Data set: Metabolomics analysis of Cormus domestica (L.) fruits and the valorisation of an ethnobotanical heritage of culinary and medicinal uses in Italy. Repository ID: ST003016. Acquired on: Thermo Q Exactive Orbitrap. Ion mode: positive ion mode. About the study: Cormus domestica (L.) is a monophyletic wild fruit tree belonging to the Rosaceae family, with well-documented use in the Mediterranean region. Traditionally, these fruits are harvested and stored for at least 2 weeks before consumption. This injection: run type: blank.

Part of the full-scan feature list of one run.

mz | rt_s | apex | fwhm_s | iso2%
130.987 | 782 | 5.9e6 | 7 | -
131.961 | 782 | 4.8e6 | 23 | -
135.032 | 783 | 2.2e7 | 60 | -
246.944 | 783 | 5.6e6 | 8 | -
162.991 | 783 | 3.1e6 | 12 | -
643.527 | 783 | 4.2e6 | 3 | -
103.007 | 784 | 2.0e7 | 15 | -
88.991 | 784 | 6.4e6 | 15 | -
306.871 | 784 | 2.8e6 | 11 | -
151.008 | 784 | 2.7e6 | 12 | -
116.986 | 785 | 3.6e8 | 3 | -
84.960 | 785 | 6.7e7 | 8 | -
134.996 | 785 | 3.5e7 | 16 | -
125.986 | 785 | 1.7e7 | 11 | -
144.981 | 785 | 9.3e6 | 14 | -
130.987 | 785 | 7.9e6 | 11 | -
102.970 | 785 | 6.3e6 | 16 | -
143.959 | 785 | 6.3e6 | 14 | -
131.975 | 785 | 3.6e6 | 15 | -
173.029 | 785 | 3.3e6 | 69 | -
122.975 | 785 | 7.2e6 | 15 | -
100.958 | 785 | 3.1e6 | 3 | -
160.960 | 786 | 5.0e6 | 12 | -
294.877 | 786 | 3.1e6 | 10 | -
116.986 | 786 | 3.4e8 | 3 | -
142.949 | 786 | 5.7e7 | 12 | 1
175.985 | 786 | 2.4e7 | 14 | 38
149.953 | 786 | 2.3e7 | 12 | 52
270.910 | 786 | 2.2e7 | 10 | 53
120.979 | 786 | 2.1e7 | 15 | -
153.005 | 786 | 9.1e6 | 15 | -
274.906 | 786 | 8.1e6 | 10 | -
134.958 | 786 | 5.0e6 | 15 | -
192.008 | 786 | 4.3e6 | 12 | -
205.987 | 786 | 4.3e6 | 12 | -
238.884 | 786 | 4.2e6 | 10 | -
298.872 | 786 | 2.9e6 | 9 | -
149.012 | 786 | 3.6e8 | 15 | 1
172.979 | 786 | 2.9e8 | 5 | 58
176.974 | 786 | 1.1e8 | 12 | 3
181.979 | 786 | 3.4e7 | 12 | 60
166.985 | 786 | 2.3e7 | 15 | 40
181.038 | 786 | 2.3e7 | 14 | -
158.012 | 786 | 2.1e7 | 14 | -
177.007 | 786 | 1.4e7 | 14 | -
185.974 | 786 | 1.4e7 | 12 | -
167.022 | 786 | 1.2e7 | 14 | -
326.903 | 786 | 1.1e7 | 9 | 101
302.936 | 786 | 1.0e7 | 9 | -
330.898 | 786 | 9.6e6 | 10 | 42
121.017 | 786 | 8.0e6 | 15 | -
200.973 | 786 | 7.4e6 | 11 | -
304.933 | 786 | 6.6e6 | 9 | 63
265.023 | 786 | 4.8e6 | 14 | -
205.005 | 786 | 4.2e6 | 11 | -
202.970 | 786 | 4.0e6 | 11 | -
199.011 | 786 | 2.9e6 | 14 | -
204.969 | 786 | 2.8e6 | 12 | -
129.980 | 786 | 8.9e6 | 15 | -
96.962 | 786 | 5.9e6 | 12 | -
98.959 | 786 | 4.8e6 | 12 | -
184.985 | 786 | 3.1e6 | 14 | -
140.952 | 787 | 1.0e8 | 12 | -
144.948 | 787 | 3.8e7 | 12 | 4
143.950 | 787 | 9.1e6 | 12 | 27
153.948 | 787 | 8.4e6 | 12 | -
159.982 | 787 | 4.4e6 | 10 | -
162.958 | 787 | 3.5e6 | 12 | -
100.958 | 787 | 3.4e6 | 8 | -
296.873 | 787 | 3.4e6 | 10 | -
127.034 | 788 | 3.5e6 | 9 | -
177.977 | 788 | 2.6e6 | 11 | -
141.050 | 788 | 5.4e6 | 9 | -
121.987 | 788 | 5.3e6 | 16 | -
132.983 | 788 | 3.0e6 | 14 | -
429.240 | 788 | 2.8e6 | 12 | -
155.029 | 789 | 5.3e6 | 8 | -
116.107 | 789 | 3.0e6 | 12 | -
116.986 | 789 | 2.6e8 | 2 | -
153.070 | 790 | 1.7e7 | 7 | -
105.963 | 790 | 2.7e6 | 12 | -
84.960 | 790 | 4.3e7 | 2 | -
149.023 | 790 | 2.7e6 | 12 | -
87.080 | 790 | 6.9e7 | 12 | -
101.096 | 790 | 3.1e7 | 132 | -
139.054 | 790 | 1.0e7 | 14 | -
149.002 | 790 | 5.5e6 | 18 | -
167.049 | 790 | 3.7e6 | 8 | -
125.986 | 791 | 1.3e7 | 2 | -
181.029 | 791 | 4.2e6 | 13 | -
87.080 | 792 | 7.4e7 | 3 | -
84.960 | 792 | 4.5e7 | 2 | -
172.979 | 792 | 2.3e8 | 3 | -
125.986 | 792 | 1.0e7 | 1 | -
75.044 | 792 | 1.5e7 | 133 | -
73.065 | 793 | 9.1e6 | 12 | -
249.025 | 794 | 3.4e6 | 4 | -
162.950 | 794 | 7.2e6 | 4 | 89
216.999 | 794 | 6.6e6 | 4 | -
134.996 | 797 | 9.8e6 | 15 | -
94.955 | 797 | 9.0e6 | 8 | -
144.982 | 797 | 1.5e7 | 10 | -
146.980 | 797 | 6.9e6 | 9 | -
126.981 | 797 | 7.9e7 | 7 | 45
164.984 | 797 | 6.6e7 | 15 | -
171.979 | 797 | 3.1e7 | 7 | -
135.982 | 797 | 2.6e7 | 10 | 43
151.005 | 797 | 2.1e7 | 20 | -
173.977 | 797 | 1.4e7 | 7 | -
96.953 | 797 | 3.9e6 | 8 | -
269.911 | 797 | 3.8e6 | 7 | -
160.005 | 797 | 2.7e6 | 23 | -
118.979 | 798 | 3.5e7 | 25 | -
132.958 | 798 | 3.0e7 | 28 | -
173.985 | 798 | 1.5e7 | 28 | -
139.953 | 798 | 1.5e7 | 8 | -
141.951 | 798 | 6.5e6 | 8 | -
180.979 | 798 | 4.4e6 | 8 | -
148.953 | 798 | 3.4e6 | 12 | -
153.034 | 798 | 3.2e6 | 24 | -
103.955 | 798 | 2.7e6 | 12 | -
162.989 | 798 | 3.4e6 | 17 | -
145.049 | 799 | 4.4e6 | 4 | -
141.958 | 799 | 1.2e7 | 18 | -
112.966 | 799 | 6.5e6 | 17 | -
114.964 | 799 | 2.9e6 | 17 | -
125.039 | 800 | 1.1e7 | 22 | -
127.979 | 803 | 5.9e6 | 30 | -
136.989 | 805 | 1.0e7 | 19 | -
196.003 | 806 | 9.3e6 | 18 | -
163.976 | 811 | 2.8e7 | 17 | -
173.029 | 811 | 1.8e7 | 30 | -
104.963 | 816 | 7.9e6 | 40 | -
150.969 | 816 | 8.2e6 | 53 | -
163.977 | 818 | 2.4e7 | 31 | -
134.996 | 829 | 3.2e6 | 2 | -
134.996 | 834 | 2.8e6 | 5 | -
205.068 | 845 | 3.3e6 | 1 | -
116.986 | 849 | 4.0e6 | 4 | -
116.986 | 851 | 3.9e6 | 5 | -
116.986 | 855 | 3.6e6 | 3 | -
116.986 | 860 | 3.4e6 | 3 | -
203.053 | 863 | 2.0e7 | 1 | -
205.068 | 863 | 4.3e6 | 1 | -
116.986 | 867 | 3.7e6 | 4 | -
116.986 | 873 | 3.9e6 | 6 | -
116.986 | 878 | 4.0e6 | 4 | -
116.986 | 881 | 3.7e6 | 1 | -
116.986 | 882 | 3.9e6 | 2 | -
116.986 | 884 | 3.9e6 | 2 | -
116.986 | 886 | 3.9e6 | 2 | -
116.986 | 891 | 4.3e6 | 4 | -
